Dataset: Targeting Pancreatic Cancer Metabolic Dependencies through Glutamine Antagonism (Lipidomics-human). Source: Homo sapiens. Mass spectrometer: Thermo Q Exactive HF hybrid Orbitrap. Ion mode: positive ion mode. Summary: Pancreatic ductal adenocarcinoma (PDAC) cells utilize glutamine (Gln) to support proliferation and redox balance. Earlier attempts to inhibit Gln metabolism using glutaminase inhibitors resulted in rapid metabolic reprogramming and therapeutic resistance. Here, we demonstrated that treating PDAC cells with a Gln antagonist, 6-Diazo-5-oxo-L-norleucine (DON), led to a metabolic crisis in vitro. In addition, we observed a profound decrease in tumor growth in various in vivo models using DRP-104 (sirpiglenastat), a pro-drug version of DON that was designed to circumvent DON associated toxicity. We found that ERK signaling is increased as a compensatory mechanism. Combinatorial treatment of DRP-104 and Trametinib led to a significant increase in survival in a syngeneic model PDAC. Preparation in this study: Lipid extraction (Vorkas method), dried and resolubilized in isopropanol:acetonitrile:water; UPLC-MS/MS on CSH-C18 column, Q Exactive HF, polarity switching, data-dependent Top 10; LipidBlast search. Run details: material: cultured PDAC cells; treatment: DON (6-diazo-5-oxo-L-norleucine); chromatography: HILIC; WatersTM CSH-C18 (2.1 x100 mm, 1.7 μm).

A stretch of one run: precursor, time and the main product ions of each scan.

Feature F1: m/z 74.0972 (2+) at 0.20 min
52.877 1
53.979 1
53.994 1
56.050 1
57.046 9
68.643 2
74.097 100
77.708 2
77.716 4
77.721 3
77.729 8
77.750 4
77.755 3
77.761 4
77.766 2
77.773 2
83.956 1
93.478 2

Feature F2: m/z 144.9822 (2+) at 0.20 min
52.065 14
53.414 14
53.980 22
59.548 14
62.930 37
77.706 27
77.711 16
77.720 39
77.727 67
77.753 78
77.758 25
77.764 62
77.775 14
80.105 15
93.476 15
119.832 16
121.405 18
121.422 47
121.432 29
121.447 100
121.466 30
121.487 78
121.498 40
121.509 41
121.966 67
125.764 16
144.983 22

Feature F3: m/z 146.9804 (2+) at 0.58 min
53.994 18
64.928 25
77.149 17
77.667 14
77.705 31
77.709 18
77.718 44
77.726 52
77.732 55
77.740 25
77.745 28
77.750 84
77.756 36
77.761 44
77.767 16
102.271 15
110.583 19
121.402 19
121.428 38
121.443 97
121.454 32
121.471 68
121.482 34
121.491 100
121.503 21
121.512 53
121.524 19
123.965 30

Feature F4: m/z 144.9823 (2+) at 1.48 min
62.930 50
63.380 13
68.940 13
71.002 13
77.694 16
77.702 19
77.713 55
77.725 79
77.746 73
77.755 31
77.761 48
77.781 15
121.395 17
121.418 41
121.441 86
121.464 61
121.482 77
121.492 20
121.501 19
121.511 41
121.966 100

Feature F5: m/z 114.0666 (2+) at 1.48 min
53.971 10
53.997 8
54.463 9
67.810 9
73.386 9
77.706 15
77.713 19
77.718 20
77.724 31
77.729 14
77.744 17
77.749 50
77.758 29
77.781 9
79.055 19
80.247 9
96.082 14
99.151 10
114.067 100
118.539 10
121.400 20
121.413 14
121.422 36
121.443 60
121.466 36
121.483 45
121.501 13
121.510 37

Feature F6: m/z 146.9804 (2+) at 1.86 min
51.532 14
57.309 17
64.928 18
76.240 15
77.704 25
77.715 43
77.721 28
77.726 53
77.731 34
77.743 19
77.751 85
77.756 28
77.764 33
85.025 13
103.612 16
119.438 16
121.400 20
121.421 51
121.434 27
121.442 78
121.453 40
121.464 53
121.475 35
121.490 100
121.517 29
121.535 16
123.965 64

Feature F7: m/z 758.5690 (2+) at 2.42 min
60.082 4
71.074 8
86.097 27
98.985 12
125.000 23
184.073 100
758.570 39

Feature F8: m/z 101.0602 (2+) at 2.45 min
53.997 4
54.401 4
55.055 100
59.050 36
77.703 8
77.711 9
77.717 7
77.720 7
77.724 19
77.731 8
77.743 9
77.748 20
77.754 7
77.758 14
77.765 7
83.050 15
87.163 5
93.476 4
95.680 4
101.060 21
105.072 4
115.130 4

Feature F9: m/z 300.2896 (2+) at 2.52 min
57.071 12
62.061 100
71.086 4
77.705 4
77.717 7
77.723 3
77.728 9
77.748 9
77.756 6
77.762 6
81.071 4
85.102 3
95.086 4
102.092 4
121.418 5
121.428 4
121.439 10
121.462 7
121.479 5
121.490 12
121.506 5
193.139 6
211.594 6
282.280 5
283.263 15
300.290 68

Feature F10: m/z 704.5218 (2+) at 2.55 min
60.082 3
71.074 7
86.097 24
98.985 11
125.000 21
184.073 100
704.521 44

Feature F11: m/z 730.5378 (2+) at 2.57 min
60.082 4
71.074 6
86.097 23
98.985 10
125.000 20
184.074 100
730.539 49

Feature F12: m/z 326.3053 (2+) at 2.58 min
57.071 5
70.066 6
71.086 2
77.715 3
77.724 2
77.751 2
77.756 2
88.076 60
95.086 2
121.421 2
121.438 2
121.468 2
121.476 2
121.491 3
210.918 4
326.305 100

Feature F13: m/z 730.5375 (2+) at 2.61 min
60.082 3
71.074 6
86.097 21
98.985 10
125.000 19
184.074 100
730.539 43

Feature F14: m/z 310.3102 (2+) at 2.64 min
53.976 1
57.071 1
72.045 12
77.702 2
77.712 3
77.722 2
77.727 4
77.732 1
77.737 2
77.744 3
77.749 4
77.756 3
77.761 2
77.768 1
100.076 2
121.420 4
121.438 7
121.458 2
121.468 3
121.481 7
121.505 4
121.546 1
142.123 2
210.196 6
210.221 2
228.232 7
278.874 1
310.310 100

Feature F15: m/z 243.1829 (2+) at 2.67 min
62.061 11
77.716 15
77.728 19
77.748 11
77.754 13
77.762 14
81.071 17
84.081 17
85.066 10
102.092 94
121.422 13
121.446 26
121.467 11
121.477 8
121.486 14
121.496 14
121.513 11
123.117 36
193.139 63
202.107 10
210.877 16
215.152 8
243.183 100
301.846 8
302.196 46
345.237 15
485.691 8
485.873 12

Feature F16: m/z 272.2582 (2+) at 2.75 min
53.997 6
57.071 9
62.061 100
71.086 7
77.703 12
77.713 15
77.717 7
77.728 22
77.737 7
77.744 9
77.748 30
77.761 19
95.086 7
121.398 11
121.417 17
121.435 9
121.446 24
121.464 20
121.478 8
121.488 35
121.502 9
121.511 17
191.398 5
214.036 12
214.158 9
254.247 10
255.232 17
272.257 49

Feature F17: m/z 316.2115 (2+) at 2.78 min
58.066 3
59.991 4
72.045 3
77.703 3
77.716 4
77.724 4
77.748 7
77.758 5
81.071 7
84.082 9
88.022 4
99.045 5
100.076 9
102.092 50
115.039 3
116.053 10
121.422 5
121.447 6
121.463 4
121.482 7
121.502 5
121.514 3
123.118 10
176.092 5
210.095 3
214.586 3
216.123 16
316.212 100

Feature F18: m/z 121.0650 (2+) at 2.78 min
53.039 12
53.991 6
54.741 6
65.040 6
77.703 14
77.715 27
77.728 35
77.745 14
77.750 29
77.755 14
77.760 27
77.770 10
81.315 8
82.964 7
91.055 65
93.071 100
95.050 24
105.045 30
121.065 15

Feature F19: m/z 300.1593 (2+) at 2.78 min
57.071 10
62.061 100
71.086 4
77.729 5
77.749 5
77.762 4
81.071 4
88.076 45
91.055 20
95.086 4
119.049 14
121.439 3
121.450 3
121.489 7
152.062 5
165.070 3
211.306 5
213.091 76
282.279 3
283.262 16
300.159 58

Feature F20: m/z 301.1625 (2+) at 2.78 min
57.071 7
62.061 100
63.064 11
77.715 7
77.727 13
77.749 14
77.758 7
77.763 4
88.076 35
89.080 13
91.055 15
92.058 9
119.050 10
120.053 5
121.424 7
121.438 4
121.448 12
121.461 5
121.480 7
121.491 13
121.509 5
166.073 4
211.284 8
211.309 4
213.091 16
214.094 55
284.266 20
301.163 67

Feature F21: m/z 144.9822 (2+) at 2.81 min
53.980 15
62.930 31
77.695 20
77.705 24
77.718 33
77.727 70
77.732 33
77.736 18
77.740 19
77.745 32
77.752 63
77.757 29
77.763 47
86.193 15
93.476 17
105.134 14
121.401 24
121.413 14
121.419 20
121.429 33
121.446 100
121.454 25
121.472 39
121.482 54
121.494 54
121.503 30
121.516 28
121.967 67

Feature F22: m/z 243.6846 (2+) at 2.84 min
53.992 15
62.061 16
77.707 16
77.716 35
77.725 18
77.731 34
77.739 17
77.751 63
77.763 36
84.082 13
102.092 90
121.402 14
121.420 28
121.430 18
121.448 65
121.466 46
121.490 74
121.512 35
123.117 14
124.120 15
193.641 46
210.198 70
243.685 100
302.196 27
303.200 28
367.422 12
485.832 19
485.904 22

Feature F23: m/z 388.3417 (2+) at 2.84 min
53.816 20
77.702 22
77.714 24
77.718 57
77.724 35
77.729 92
77.740 24
77.748 45
77.754 60
77.757 23
77.762 56
77.771 20
105.070 57
106.074 49
121.420 35
121.433 26
121.441 51
121.453 61
121.474 46
121.482 28
121.489 100
121.506 34
121.515 42
121.533 21
129.054 21
138.993 20
147.064 22
212.884 55

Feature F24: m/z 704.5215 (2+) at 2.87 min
60.082 4
71.074 6
86.097 23
98.985 10
125.000 20
184.073 100
185.077 3
704.518 40

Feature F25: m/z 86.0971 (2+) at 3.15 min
56.050 19
70.066 4
71.074 100
77.718 6
77.724 3
77.730 8
77.751 9
77.755 3
77.764 3
86.097 65

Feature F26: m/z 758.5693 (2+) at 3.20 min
60.082 3
71.074 7
86.097 24
98.985 11
125.000 19
184.073 100
758.569 47

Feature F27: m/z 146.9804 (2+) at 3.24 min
56.828 20
64.928 17
77.706 27
77.717 58
77.727 84
77.738 23
77.743 22
77.750 98
77.763 72
79.482 23
95.037 18
105.370 22
121.399 20
121.419 26
121.429 44
121.449 100
121.469 79
121.494 98
121.509 30
121.519 37
123.964 37

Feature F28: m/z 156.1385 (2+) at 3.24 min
58.066 100
77.706 18
77.717 29
77.728 38
77.733 17
77.740 9
77.749 20
77.754 29
77.763 36
77.768 10
77.777 13
77.787 12
93.474 10
104.895 9
121.402 14
121.424 28
121.446 55
121.469 28
121.478 13
121.486 31
121.497 31
121.514 32
121.544 8
156.138 32

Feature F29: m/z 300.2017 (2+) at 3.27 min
57.071 15
62.061 100
77.703 25
77.713 21
77.717 20
77.726 65
77.731 20
77.747 42
77.752 16
77.758 40
77.771 15
88.076 35
89.060 60
91.055 14
121.398 22
121.417 22
121.427 19
121.443 78
121.462 20
121.484 70
121.507 27
121.531 14
133.086 48
213.091 60
215.482 27
282.279 24
283.175 74
283.263 19

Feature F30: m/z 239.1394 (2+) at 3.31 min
56.050 8
77.705 7
77.713 8
77.718 10
77.725 14
77.749 22
77.759 15
77.764 6
82.066 5
89.060 100
121.415 5
121.424 13
121.439 11
121.450 12
121.465 13
121.485 19
121.495 8
121.506 10
121.515 7
133.086 50
176.106 6
177.113 5
193.134 62
212.127 10
212.501 8
212.525 6
221.128 20
239.139 76
